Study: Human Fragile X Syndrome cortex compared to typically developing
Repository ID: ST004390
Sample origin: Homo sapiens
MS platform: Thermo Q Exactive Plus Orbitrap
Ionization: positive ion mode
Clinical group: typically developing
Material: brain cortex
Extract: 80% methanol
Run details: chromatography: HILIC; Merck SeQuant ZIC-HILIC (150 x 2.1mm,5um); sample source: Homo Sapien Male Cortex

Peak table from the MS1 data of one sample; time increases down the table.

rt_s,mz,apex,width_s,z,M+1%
441,149.027,3.0e5,12,-,-
441,574.095,3.0e5,20,-,-
441,375.223,2.1e5,30,-,-
441,130.086,1.5e5,47,-,-
441,164.092,1.4e5,19,-,-
441,225.098,1.3e5,22,-,-
441,279.047,1.1e5,26,-,-
441,404.250,1.1e5,32,-,-
441,492.256,7.6e4,9,-,-
441,181.009,7.4e4,9,-,-
441,261.108,6.8e4,14,-,-
442,279.119,4.5e5,16,-,-
442,596.273,3.7e5,43,-,-
442,189.087,2.7e5,30,-,-
442,161.038,2.6e5,19,-,-
442,273.156,2.3e5,23,-,-
442,144.982,1.6e5,13,-,-
442,281.080,1.5e5,16,-,-
442,333.570,1.4e5,12,-,-
442,227.103,1.4e5,32,-,-
444,794.361,3.8e5,35,1,45
444,472.240,1.8e5,17,-,-
444,147.022,1.5e5,17,-,-
444,402.094,1.4e5,14,-,-
445,233.058,2.3e5,17,-,-
445,334.140,1.7e5,22,-,-
445,228.171,1.1e5,10,-,-
445,446.261,1.0e5,20,-,-
445,520.778,8.1e4,17,-,-
445,243.098,6.8e4,6,-,-
445,133.032,6.0e4,13,-,-
447,265.085,8.8e5,19,1,10
447,596.023,3.8e5,32,2,69
447,279.101,3.8e5,26,-,-
447,180.087,2.8e5,19,-,-
447,380.112,2.8e5,19,-,-
447,299.171,2.5e5,14,-,-
447,331.209,2.1e5,29,-,-
447,149.129,1.9e5,19,-,-
447,287.067,1.7e5,17,-,-
447,344.091,1.6e5,13,-,-
447,305.128,1.3e5,16,-,-
447,265.103,1.2e5,12,-,-
447,127.039,1.0e5,22,-,-
447,291.021,9.8e4,16,-,-
447,302.071,8.3e4,13,-,-
447,219.027,7.8e4,17,-,-
447,131.118,7.5e4,19,-,-
447,132.089,6.6e4,14,-,-
448,160.060,1.5e5,17,-,-
448,145.050,1.5e5,22,-,-
448,267.109,1.1e5,25,-,-
448,291.144,9.6e4,20,-,-
448,133.061,8.8e4,17,-,-
450,173.021,3.6e5,16,-,-
450,155.010,1.4e5,13,-,-
450,815.691,1.2e5,16,-,-
451,269.040,6.6e5,14,-,-
451,595.774,2.0e5,23,-,-
451,168.077,1.2e5,14,-,-
451,747.632,1.1e5,12,-,-
451,278.154,8.8e4,10,-,-
451,140.011,7.7e4,12,-,-
451,326.132,6.8e4,9,-,-
452,259.092,7.3e5,14,1,12
452,406.132,2.6e5,20,-,-
452,370.172,1.3e5,19,-,-
452,162.076,9.9e4,20,-,-
452,257.094,6.6e4,10,-,-
454,147.076,8.5e5,20,-,-
454,290.182,6.9e5,20,1,11
454,304.096,4.7e5,17,-,-
454,276.051,2.4e5,16,-,-
454,277.090,2.4e5,27,-,-
454,169.058,1.6e5,22,-,-
454,213.627,1.4e5,37,-,-
454,100.022,1.2e5,22,-,-
454,361.172,1.2e5,30,-,-
454,330.166,1.1e5,27,-,-
454,201.016,1.0e5,14,-,-
454,233.642,8.9e4,23,-,-
454,212.085,8.6e4,20,-,-
454,802.413,7.4e4,6,-,-
454,300.165,6.4e4,12,-,-
455,322.107,3.6e5,22,-,-
455,218.048,1.6e5,14,-,-
455,272.064,1.4e5,26,-,-
455,127.050,1.4e5,19,-,-
455,596.773,1.2e5,25,-,-
455,393.117,9.9e4,10,-,-
455,220.064,9.9e4,16,-,-
455,333.213,9.1e4,9,-,-
455,213.160,6.4e4,19,-,-
457,256.090,6.7e5,23,-,-
457,230.186,4.1e5,23,-,-
457,248.113,2.9e5,16,-,-
457,217.082,2.3e5,27,-,-
457,221.042,2.2e5,13,-,-
457,303.202,1.8e5,16,-,-
457,309.042,1.6e5,13,-,-
457,145.061,1.1e5,19,-,-
457,260.160,1.1e5,13,-,-
457,218.973,9.6e4,17,-,-
457,143.154,8.5e4,26,-,-
458,351.158,7.5e5,17,1,16
458,174.087,5.2e5,17,-,-
458,185.053,4.9e5,17,-,-
458,304.150,2.9e5,33,-,-
458,269.111,2.4e5,16,-,-
458,297.117,1.7e5,16,-,-
458,249.037,1.6e5,12,-,-
458,401.214,1.4e5,22,-,-
458,299.075,1.2e5,11,-,-
458,388.230,1.1e5,19,-,-
458,426.246,1.0e5,30,-,-
458,171.138,8.6e4,17,-,-
458,384.149,7.3e4,14,-,-
460,212.064,4.2e5,14,-,-
460,76.022,2.8e5,17,-,-
460,237.135,2.8e5,17,-,-
460,241.130,2.5e5,14,-,-
460,395.133,2.1e5,13,-,-
460,690.201,1.8e5,17,-,-
460,105.001,1.3e5,16,-,-
460,172.097,8.8e4,9,-,-
461,129.055,7.2e5,19,-,-
461,165.076,5.4e5,16,-,-
461,147.065,4.7e5,16,-,-
461,192.087,4.4e5,13,-,-
461,190.082,3.7e5,17,-,-
461,255.095,2.7e5,19,-,-
461,83.050,2.5e5,19,-,-
461,85.029,2.4e5,36,-,-
461,304.086,2.4e5,17,-,-
461,187.108,2.3e5,24,-,-
461,216.098,2.2e5,30,-,-
461,101.071,1.9e5,17,-,-
461,205.101,1.7e5,26,-,-
461,284.197,1.3e5,39,-,-
461,246.083,1.1e5,13,-,-
461,125.038,8.2e4,11,-,-
463,263.074,6.8e5,20,-,-
463,146.165,6.8e5,89,-,-
463,229.118,4.9e5,20,-,-
463,283.101,3.0e5,20,-,-
463,173.056,2.4e5,13,-,-
463,241.031,1.8e5,19,-,-
463,99.044,1.6e5,16,-,-
463,360.224,1.5e5,14,-,-
463,219.098,1.0e5,27,-,-
464,215.154,4.7e5,7,-,-
464,281.095,4.6e5,17,-,-
464,314.084,3.3e5,16,-,-
464,248.132,3.2e5,20,-,-
464,311.091,3.1e5,27,-,-
464,214.071,2.3e5,13,-,-
464,159.113,2.2e5,55,-,-
464,304.161,1.8e5,14,-,-
464,208.064,1.7e5,14,-,-
464,157.050,1.7e5,13,-,-
464,303.119,1.5e5,14,-,-
464,128.071,1.4e5,19,-,-
464,362.101,1.3e5,20,-,-
464,337.160,1.2e5,6,-,-
464,373.151,1.1e5,11,-,-
465,203.223,8.9e5,96,1,14
465,488.235,2.2e5,14,-,-
465,185.116,1.9e5,17,-,-
465,146.081,1.3e5,17,-,-
465,150.112,1.3e5,11,-,-
465,312.117,1.2e5,16,-,-
467,228.108,5.1e5,16,-,-
467,111.044,3.8e5,19,-,-
467,287.060,2.7e5,14,-,-
467,221.018,2.7e5,14,-,-
467,175.060,1.8e5,14,-,-
467,470.157,1.1e5,7,-,-
467,343.209,1.1e5,16,-,-
468,332.095,6.0e5,13,-,-
468,210.097,5.8e5,19,-,-
468,317.193,5.4e5,26,-,-
468,269.095,4.9e5,17,-,-
468,258.084,4.7e5,20,-,-
468,159.076,2.4e5,21,-,-
468,87.092,2.1e5,19,-,-
468,369.224,2.0e5,13,-,-
468,174.076,1.9e5,14,-,-
468,97.029,1.8e5,19,-,-
470,448.174,5.1e5,14,-,-
470,219.134,3.7e5,13,-,-
470,178.059,3.2e5,13,-,-
470,337.079,2.6e5,9,-,-
470,308.091,2.5e5,36,-,-
470,234.116,1.9e5,11,-,-
470,185.077,1.7e5,7,-,-
470,447.178,1.5e5,6,-,-
470,200.201,1.2e5,77,-,-
471,258.088,8.1e5,20,-,-
471,93.045,5.2e5,13,-,-
471,768.121,1.8e5,19,-,-
